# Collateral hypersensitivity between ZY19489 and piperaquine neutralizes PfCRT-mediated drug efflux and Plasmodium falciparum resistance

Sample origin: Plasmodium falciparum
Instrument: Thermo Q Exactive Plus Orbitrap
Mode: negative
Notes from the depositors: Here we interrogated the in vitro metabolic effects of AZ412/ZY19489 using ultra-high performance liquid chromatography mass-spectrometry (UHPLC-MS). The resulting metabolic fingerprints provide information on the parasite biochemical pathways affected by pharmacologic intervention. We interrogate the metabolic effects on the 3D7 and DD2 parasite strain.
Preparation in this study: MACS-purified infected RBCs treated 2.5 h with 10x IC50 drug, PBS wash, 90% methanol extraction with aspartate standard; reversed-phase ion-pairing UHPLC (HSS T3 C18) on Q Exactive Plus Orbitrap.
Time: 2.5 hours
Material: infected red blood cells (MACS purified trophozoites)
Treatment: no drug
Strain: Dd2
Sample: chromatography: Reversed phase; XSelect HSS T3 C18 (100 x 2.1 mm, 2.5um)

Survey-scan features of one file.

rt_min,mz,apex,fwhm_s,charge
21.92,452.339,7.9e4,22,-
21.92,540.402,7.3e4,13,-
21.93,408.277,1.2e5,6,-
21.93,453.407,7.9e4,6,-
21.94,338.271,2.8e5,7,1
21.94,339.302,2.6e5,7,1
21.94,297.244,2.0e5,7,-
21.94,266.213,1.9e5,8,1
21.94,478.318,1.0e5,7,-
21.95,425.267,8.6e4,5,-
21.96,324.255,1.2e5,7,-
21.96,500.371,8.5e4,12,-
21.97,272.224,5.2e5,6,1
21.97,568.507,1.8e5,17,-
21.97,379.298,1.1e5,7,-
21.97,507.345,1.1e5,8,-
21.97,511.449,7.7e4,32,-
21.98,339.291,1.2e5,7,1
21.99,499.340,8.2e4,7,-
21.99,393.279,6.8e4,11,-
22.00,423.385,6.8e4,11,-
22.01,317.251,5.5e5,8,1
22.01,483.345,4.2e5,7,1
22.01,474.397,4.0e5,5,-
22.01,495.379,3.8e5,7,1
22.01,433.357,3.0e5,8,1
22.01,519.400,3.0e5,6,1
22.01,597.306,1.9e5,5,1
22.01,509.363,1.5e5,7,1
22.01,397.381,1.4e5,7,1
22.01,518.404,1.4e5,5,-
22.01,316.255,1.3e5,7,-
22.01,460.377,1.0e5,8,-
22.01,449.352,8.3e4,8,-
22.01,827.759,7.9e4,4,1
22.01,360.262,7.2e4,7,-
22.02,428.314,2.1e5,7,1
22.02,443.386,2.0e5,11,1
22.02,361.258,1.5e5,8,-
22.02,359.293,1.3e5,19,-
22.03,304.229,6.2e5,6,1
22.03,337.237,2.1e5,8,1
22.04,459.337,1.7e5,6,1
22.05,425.259,1.3e5,5,-
22.05,257.240,9.5e4,8,-
22.06,596.575,1.5e5,9,1
22.07,395.365,8.6e4,10,-
22.07,459.325,7.6e4,7,-
22.08,431.342,2.0e5,9,1
22.08,522.285,8.2e4,5,-
22.09,447.362,8.4e4,6,-
22.11,470.398,2.1e5,7,1
22.11,427.319,1.5e5,14,1
22.11,552.476,1.5e5,18,1
22.13,408.313,1.1e5,6,1
22.13,412.308,8.7e4,15,-
22.14,382.298,4.7e5,6,1
22.14,297.244,1.7e5,7,1
22.14,393.350,7.8e4,24,-
22.15,432.386,3.3e5,14,-
22.15,528.476,1.8e5,11,1
22.15,469.285,6.7e4,6,-
22.16,554.492,2.0e5,17,1
22.16,427.356,1.0e5,11,-
22.19,469.402,3.7e5,7,1
22.19,521.397,1.9e5,6,1
22.19,346.240,1.5e5,6,1
22.19,477.311,7.1e4,6,-
22.20,481.402,2.6e5,9,1
22.20,327.255,1.8e5,18,1
22.20,501.356,1.8e5,6,1
22.20,537.392,1.4e5,10,1
22.20,476.280,1.3e5,8,1
22.21,415.355,1.6e5,14,1
22.22,500.324,1.0e5,7,-
22.22,406.345,8.1e4,10,-
22.23,485.361,4.3e5,6,1
22.23,455.351,3.3e5,7,1
22.23,351.222,2.3e5,6,1
22.23,431.306,7.5e4,6,-
22.27,478.391,1.7e5,7,1
22.27,527.463,7.3e4,8,-
22.28,338.271,2.4e5,7,1
22.28,299.260,7.9e4,6,-
22.30,321.211,4.3e5,5,1
22.30,492.407,4.0e5,8,1
22.30,526.460,2.3e5,8,-
22.31,498.356,1.4e5,7,-
22.32,525.368,6.9e4,6,-
22.33,532.419,4.4e5,5,-
22.33,877.772,2.5e5,5,1
22.33,759.667,1.6e5,6,1
22.33,485.350,1.3e5,6,1
22.33,561.407,1.1e5,5,-
22.33,503.424,9.4e4,5,-
22.33,560.411,8.2e4,5,-
22.33,604.418,7.2e4,5,-
22.34,363.222,4.6e5,5,1
22.34,855.790,4.4e5,4,1
22.34,523.379,3.8e5,6,1
22.34,493.400,1.9e5,5,1
22.34,783.696,1.2e5,4,1
22.34,625.337,1.0e5,6,1
22.34,428.378,7.5e4,5,-
22.34,433.320,7.4e4,8,-
22.34,547.431,7.2e4,5,-
22.36,391.275,3.9e5,7,1
22.37,297.244,1.6e5,6,1
22.37,373.308,1.1e5,8,-
22.37,427.414,7.0e4,5,-
22.38,286.239,1.5e5,7,1
22.39,414.288,2.4e5,6,1
22.39,482.398,2.1e5,6,-
22.39,403.319,7.7e4,7,-
22.41,455.423,3.2e5,7,1
